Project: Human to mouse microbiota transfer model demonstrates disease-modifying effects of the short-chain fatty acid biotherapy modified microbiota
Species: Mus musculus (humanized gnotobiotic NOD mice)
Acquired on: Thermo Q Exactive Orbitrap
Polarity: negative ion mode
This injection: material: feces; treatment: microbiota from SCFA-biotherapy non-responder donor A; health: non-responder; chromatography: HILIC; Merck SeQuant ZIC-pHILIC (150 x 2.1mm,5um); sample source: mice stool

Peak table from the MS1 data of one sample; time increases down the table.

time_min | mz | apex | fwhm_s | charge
4.15 | 255.160 | 2.4e6 | 37 | -
4.15 | 459.311 | 1.5e6 | 11 | -
4.16 | 278.181 | 2.0e6 | 20 | -
4.16 | 472.351 | 1.7e6 | 34 | -
4.16 | 188.102 | 1.3e6 | 9 | -
4.16 | 375.217 | 1.0e6 | 6 | -
4.18 | 340.187 | 1.6e6 | 22 | -
4.18 | 225.150 | 1.2e6 | 6 | -
4.18 | 472.208 | 1.0e6 | 10 | -
4.19 | 235.043 | 2.1e6 | 25 | -
4.19 | 298.117 | 1.9e6 | 40 | -
4.19 | 225.160 | 1.2e6 | 40 | -
4.21 | 490.219 | 2.2e6 | 50 | -
4.21 | 425.251 | 2.1e6 | 26 | -
4.21 | 363.217 | 1.9e6 | 23 | -
4.21 | 394.231 | 1.6e6 | 36 | -
4.22 | 267.134 | 2.3e6 | 48 | -
4.22 | 535.472 | 1.1e6 | 11 | -
4.24 | 440.267 | 2.5e6 | 39 | -
4.24 | 649.345 | 2.2e6 | 30 | -
4.24 | 281.274 | 1.8e6 | 5 | -
4.24 | 281.197 | 1.7e6 | 7 | -
4.24 | 491.320 | 1.6e6 | 6 | -
4.24 | 255.635 | 1.4e6 | 7 | -
4.24 | 403.247 | 1.4e6 | 40 | -
4.24 | 471.313 | 1.4e6 | 25 | -
4.24 | 374.172 | 1.2e6 | 5 | -
4.24 | 439.181 | 1.1e6 | 6 | -
4.24 | 498.293 | 1.1e6 | 6 | -
4.25 | 249.096 | 1.4e6 | 7 | -
4.25 | 323.161 | 1.4e6 | 8 | -
4.25 | 279.088 | 1.4e6 | 8 | -
4.27 | 391.212 | 2.1e6 | 35 | -
4.27 | 279.173 | 2.1e6 | 19 | -
4.27 | 281.300 | 2.0e6 | 10 | -
4.27 | 476.240 | 1.8e6 | 35 | -
4.27 | 316.636 | 1.6e6 | 13 | -
4.27 | 178.083 | 1.4e6 | 24 | -
4.27 | 635.524 | 1.4e6 | 10 | -
4.27 | 158.127 | 1.2e6 | 14 | -
